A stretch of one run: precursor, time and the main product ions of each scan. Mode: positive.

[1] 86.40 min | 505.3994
m/z,norm. int.
241.206,4
331.199,5
343.381,5
362.034,4
391.296,4
399.339,4
411.275,5
417.395,6
419.768,6
421.167,10
423.206,17
429.454,6
433.245,6
443.488,13
444.681,11
445.359,44
447.436,27
459.560,6
461.377,6
463.432,7
469.380,7
486.840,7
487.490,100
488.479,26
489.352,5
496.334,6
497.084,28
497.961,4

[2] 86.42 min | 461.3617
m/z,norm. int.
100.111,4
109.101,6
110.099,5
149.023,100
168.006,5
179.026,7
179.958,5
181.083,6
187.220,5
195.099,11
208.872,5
222.974,10
226.108,5
238.998,6
255.121,10
329.191,6
373.338,7
397.782,5
442.706,5
443.356,8
443.407,5

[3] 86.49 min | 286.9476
m/z,norm. int.
104.892,100
167.085,4
177.066,7
195.141,5
205.034,13
226.174,6
227.109,17
229.024,27
241.203,4
243.159,13
245.069,8
268.293,17
269.148,34
270.201,8

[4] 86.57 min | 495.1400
m/z,norm. int.
259.065,100
383.141,12
439.203,39

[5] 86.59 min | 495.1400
m/z,norm. int.
259.078,100
383.160,4
413.351,9
435.217,10
439.259,77
476.499,8
477.462,19

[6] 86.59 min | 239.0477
m/z,norm. int.
116.968,100
117.971,44
134.979,5
138.001,52
156.011,4
162.001,19
179.027,28
180.995,27
182.154,14
195.036,43
196.040,98
197.041,38

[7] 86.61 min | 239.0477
m/z,norm. int.
133.064,5
178.081,4
178.982,66
181.088,5
182.070,6
194.982,49
195.978,100
197.008,30
221.125,27
222.182,6

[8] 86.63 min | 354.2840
m/z,norm. int.
103.007,100
174.994,55
294.039,7
336.200,23
337.269,19

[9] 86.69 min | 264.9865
m/z,norm. int.
221.993,7
222.977,100
223.978,21
247.242,8
264.987,77

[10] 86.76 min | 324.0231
m/z,norm. int.
123.096,11
167.018,9
175.000,10
179.053,16
180.074,7
181.033,8
225.104,8
235.121,14
239.055,21
241.961,10
250.140,8
261.116,10
263.221,18
264.071,57
264.989,40
266.081,19
267.093,14
268.187,11
277.147,8
278.147,9
280.204,9
282.161,15
287.132,7
289.334,12
296.198,11
305.184,64
306.172,100
307.250,24

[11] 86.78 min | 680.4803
m/z,norm. int.
296.268,5
297.249,4
492.416,4
511.400,5
535.371,5
549.594,6
551.483,5
568.445,7
576.406,4
585.434,5
594.225,6
595.433,20
596.251,5
597.212,5
598.268,12
599.354,7
608.472,7
618.476,5
620.339,29
621.491,12
622.648,28
623.677,6
624.434,27
636.540,6
637.835,4
644.734,7
662.562,100
663.504,41

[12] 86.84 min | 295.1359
m/z,norm. int.
123.063,12
149.151,4
159.174,4
165.184,6
179.046,8
181.184,6
193.215,4
207.074,6
213.118,5
217.171,4
221.260,6
233.085,5
234.177,5
235.145,26
237.106,32
239.124,5
249.309,9
253.149,15
259.287,11
276.283,9
277.222,100
278.168,9

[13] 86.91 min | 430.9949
m/z,norm. int.
98.984,100
104.992,62
208.953,53
210.950,24
311.294,69
312.297,13
320.921,7
343.016,6

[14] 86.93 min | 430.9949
m/z,norm. int.
104.974,8
209.023,9
210.938,8
237.116,16
245.159,5
259.183,9
267.105,4
291.186,5
311.295,100
312.296,24
318.831,31
320.909,76
343.100,13
345.284,4
346.169,9
349.127,28
367.065,5
371.284,34
372.316,5
373.221,16
388.295,12
389.255,4
395.225,5
403.442,5
412.446,17
413.293,55
414.334,11

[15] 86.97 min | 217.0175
m/z,norm. int.
114.078,13
115.078,5
155.037,29
156.969,100
157.966,12
173.011,46
175.173,13
176.076,9
189.160,6
198.124,9
199.068,61
200.157,6

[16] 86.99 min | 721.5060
m/z,norm. int.
184.009,31
323.308,11
384.391,12
442.948,18
469.398,23
533.327,24
575.481,11
580.418,17
591.542,13
597.613,12
603.601,13
617.313,15
635.620,11
636.318,12
639.009,22
639.633,18
640.444,14
647.564,12
660.569,21
661.485,77
663.401,76
676.629,19
679.555,14
680.591,10
685.505,13
702.692,37
703.609,100
704.678,56

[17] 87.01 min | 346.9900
m/z,norm. int.
104.992,100
123.080,19
161.055,11
218.207,12
247.088,12
251.809,12
276.699,12
286.979,29
325.153,11
329.171,19
337.692,12

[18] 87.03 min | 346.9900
m/z,norm. int.
137.121,7
187.033,24
189.097,15
193.139,18
203.084,10
204.205,8
218.238,10
221.212,7
235.212,13
239.237,10
247.287,9
249.185,8
255.295,12
261.217,7
262.032,11
265.090,27
273.945,9
285.245,8
286.196,13
287.165,41
289.227,32
303.285,17
305.234,13
311.242,12
328.322,22
329.341,100
330.284,23
331.018,7

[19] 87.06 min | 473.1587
m/z,norm. int.
103.075,11
104.992,11
116.969,6
195.036,84
237.083,55
296.942,6
361.158,28
369.262,4
417.219,100
457.169,5

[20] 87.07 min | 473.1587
m/z,norm. int.
195.099,10
237.048,100
388.231,7
391.200,8
413.267,20
415.213,10
416.097,4
417.353,71
454.426,9
455.400,39
456.333,8

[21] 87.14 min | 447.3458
m/z,norm. int.
85.058,32
99.048,26
141.032,90
148.953,13
289.107,100
307.181,42
429.375,8

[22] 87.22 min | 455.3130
m/z,norm. int.
211.119,8
253.200,7
267.122,15
281.149,11
307.175,8
309.199,10
315.176,31
323.116,11
325.228,22
329.165,28
337.158,10
341.296,9
359.160,13
367.285,13
370.130,25
371.180,21
373.106,48
381.191,14
395.211,51
396.171,8
397.272,23
411.358,11
413.333,8
419.270,15
423.335,8
437.240,100
438.355,21
445.994,8

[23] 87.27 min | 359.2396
m/z,norm. int.
175.054,9
177.064,8
179.050,7
183.121,9
209.095,8
211.094,12
227.228,7
241.131,9
246.825,15
263.227,8
271.129,15
274.155,8
275.029,10
277.036,9
282.225,8
285.207,10
295.355,9
299.146,36
301.152,21
315.217,7
316.175,10
317.181,16
323.319,9
332.686,9
341.287,100
342.251,26
343.270,7
350.337,8

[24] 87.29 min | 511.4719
m/z,norm. int.
187.041,13
209.198,7
259.072,7
311.363,11
323.320,8
325.247,7
327.227,7
329.320,42
330.213,7
377.387,6
379.457,6
381.328,10
409.462,9
423.390,8
426.398,11
427.206,16
429.216,27
439.237,8
449.841,9
451.275,46
452.860,36
454.368,7
455.387,11
467.319,8
475.683,12
493.419,100
494.593,46
503.049,60

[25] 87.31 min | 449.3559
m/z,norm. int.
99.046,9
141.089,24
142.080,15
148.993,6
277.144,7
289.134,10
290.229,23
291.189,26
307.160,8
308.180,11
309.220,10
319.261,6
347.110,8
361.375,11
367.170,12
387.316,10
389.340,43
391.255,22
392.110,7
393.179,7
405.409,8
406.443,6
407.493,11
413.485,14
430.711,9
431.399,100
432.376,20
433.165,8

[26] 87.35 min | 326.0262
m/z,norm. int.
98.984,15
163.035,4
216.989,5
223.995,25
224.979,56
233.037,7
249.974,13
266.006,15
266.987,100
267.011,19
267.994,7

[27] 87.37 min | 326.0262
m/z,norm. int.
123.001,10
133.080,12
137.036,5
164.069,5
174.931,9
183.035,7
197.137,11
211.132,4
221.107,4
245.003,18
250.942,42
253.160,15
266.071,10
267.014,100
268.184,9
269.174,4
281.220,5
285.218,6
291.283,9
308.256,18
309.222,47
310.165,8
318.379,6

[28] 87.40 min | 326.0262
m/z,norm. int.
223.978,9
224.979,41
266.006,39
266.990,100

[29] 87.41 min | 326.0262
m/z,norm. int.
123.055,4
168.216,5
181.109,9
193.091,5
237.200,6
238.234,4
244.032,9
251.296,6
263.235,7
265.902,100
267.073,30
268.127,9
282.194,5
283.167,5
283.982,8
289.271,5
290.234,7
291.179,8
307.257,50
308.211,54
309.230,21

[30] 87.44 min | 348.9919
m/z,norm. int.
95.132,6
123.021,6
149.048,4
151.129,6
179.160,6
187.084,5
191.207,8
195.086,4
205.183,5
223.206,6
233.290,7
235.161,6
243.100,5
245.184,5
247.171,11
261.219,9
266.897,24
275.334,5
289.217,29
291.160,18
305.351,14
306.141,5
307.076,8
313.343,8
330.239,15
331.281,100
332.298,8

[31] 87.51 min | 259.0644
m/z,norm. int.
83.118,7
134.992,6
137.009,6
149.032,4
151.086,7
156.143,6
156.983,64
163.129,8
172.115,4
174.122,9
176.982,7
181.173,5
184.110,4
185.168,11
187.142,9
189.209,5
195.191,5
199.157,26
201.085,7
215.138,18
216.142,8
217.006,100
223.124,11
224.172,4
225.167,6
240.172,21
241.122,95
242.148,26

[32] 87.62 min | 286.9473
m/z,norm. int.
104.883,100
155.044,5
177.112,5
185.057,5
205.015,14
212.999,8
227.063,15
228.140,6
228.968,20
241.203,4
244.077,11
245.119,15
251.087,6
268.267,17
269.250,43
270.320,11

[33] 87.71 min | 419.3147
m/z,norm. int.
104.992,6
149.024,30
186.994,7
239.000,7
318.970,10
359.046,15
360.091,4
360.839,100
401.307,9
419.312,56

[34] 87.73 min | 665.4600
m/z,norm. int.
352.393,8
440.205,14
441.209,13
495.265,10
496.269,63
497.272,100
548.865,6
552.331,23
553.335,56
609.400,10
646.729,4

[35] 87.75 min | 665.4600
m/z,norm. int.
552.402,9
553.409,15
605.507,6
607.256,8
608.456,23
609.471,100
647.670,16

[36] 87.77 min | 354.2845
m/z,norm. int.
103.005,100
175.071,50
294.187,6
336.337,21
337.310,29

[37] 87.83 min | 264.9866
m/z,norm. int.
221.993,6
222.977,100
223.978,21
247.242,9
264.987,79

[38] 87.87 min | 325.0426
m/z,norm. int.
137.047,6
177.203,6
181.004,10
193.042,9
209.197,4
223.122,5
237.187,8
243.033,12
251.114,6
261.258,6
263.233,7
264.122,11
264.977,75
265.932,13
267.072,21
268.184,4
279.267,9
281.261,5
283.136,10
289.329,11
306.287,23
307.209,100
308.115,8

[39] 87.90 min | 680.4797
m/z,norm. int.
392.351,6
393.313,6
423.071,7
449.719,6
469.341,6
513.704,5
536.105,6
537.474,7
560.957,8
568.393,7
576.235,7
579.821,6
595.480,29
598.361,14
599.367,11
602.813,9
618.114,6
619.104,6
620.443,25
621.251,17
622.475,21
623.217,18
624.413,24
637.636,9
644.451,10
645.295,9
662.466,100
663.494,48

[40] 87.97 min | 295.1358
m/z,norm. int.
123.036,8
137.019,5
177.106,5
179.069,15
181.092,7
195.219,4
207.144,7
221.228,4
223.260,4
225.160,4
235.149,11
237.127,25
239.242,5
249.213,5
253.199,9
276.238,9
277.275,100
278.296,10

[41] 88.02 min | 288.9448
m/z,norm. int.
104.992,100
106.086,58
172.972,14
174.915,13
227.201,33
228.205,5

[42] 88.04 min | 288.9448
m/z,norm. int.
88.116,25
105.025,100
106.020,89
114.113,5
139.095,5
142.068,4
149.153,5
178.086,5
193.191,6
201.200,4
207.001,10
227.178,37
228.218,9
229.164,33
230.147,4
231.099,32
243.295,14
246.156,9
247.180,14
253.139,10
257.170,4
270.251,21
271.231,70
272.180,10

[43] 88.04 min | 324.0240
m/z,norm. int.
222.977,16
239.001,8
264.003,47
264.987,100

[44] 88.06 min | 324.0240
m/z,norm. int.
109.087,9
137.044,6
165.175,6
179.079,30
180.214,9
181.068,9
189.168,6
209.063,11
221.198,8
235.227,13
238.997,17
249.197,9
251.255,11
262.271,8
263.331,22
264.226,68
265.160,38
266.210,14
268.132,13
279.266,7
281.246,14
282.274,6
287.350,10
288.339,15
295.358,9
305.265,100
306.260,99
307.307,29

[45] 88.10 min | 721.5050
m/z,norm. int.
184.036,38
437.213,12
531.227,13
533.318,20
537.472,13
539.577,10
575.655,13
576.604,11
581.711,14
591.567,13
605.414,13
633.720,10
636.331,22
637.196,13
639.521,33
653.435,11
660.883,15
661.618,86
662.594,20
663.528,46
677.248,15
678.158,13
679.617,18
685.757,30
691.451,12
702.853,33
703.692,100
704.817,13

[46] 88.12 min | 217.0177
m/z,norm. int.
59.076,4
115.001,6
129.141,5
154.966,37
157.032,100
157.929,16
173.063,35
174.085,6
175.101,14
176.052,6
198.193,13
199.142,52
200.107,5

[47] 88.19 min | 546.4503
m/z,norm. int.
403.269,4
442.300,5
447.254,19
457.423,5
461.252,10
462.311,6
465.121,5
472.053,4
486.232,15
487.233,11
488.234,12
489.200,11
490.295,7
502.442,7
510.113,5
511.218,9
527.405,6
528.454,26
529.374,100

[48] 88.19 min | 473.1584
m/z,norm. int.
103.075,9
104.992,11
116.967,5
195.036,56
237.083,43
296.942,5
361.156,27
417.219,100

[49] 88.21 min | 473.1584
m/z,norm. int.
194.973,11
237.031,100
388.088,7
391.058,8
412.504,5
413.302,12
415.172,9
417.227,81
431.243,5
454.432,10
455.368,25
456.251,9

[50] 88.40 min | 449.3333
m/z,norm. int.
95.085,49
109.101,58
109.924,30
123.117,41
138.957,30
149.023,100
151.149,27
161.014,27
179.027,88
264.985,33
278.110,30
314.929,34
359.342,29
389.232,51

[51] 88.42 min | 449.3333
m/z,norm. int.
85.004,15
86.092,5
99.094,9
141.068,25
142.077,24
143.135,7
289.085,10
290.178,25
291.188,23
295.255,6
307.223,7
308.308,9
309.218,16
331.096,6
347.366,7
361.384,10
363.936,7
365.150,5
367.131,12
389.351,32
390.412,5
391.310,31
403.490,5
404.455,5
406.492,6
413.461,9
431.296,100
432.192,19

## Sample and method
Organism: Homo sapiens
MS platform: LTQ Orbitrap Velos
Material: Calu-3 2B4 cells
Method: lipidomics, positive mode
Treatment: MERS-CoV delta4b mutant infection
Time: 3 hours
Data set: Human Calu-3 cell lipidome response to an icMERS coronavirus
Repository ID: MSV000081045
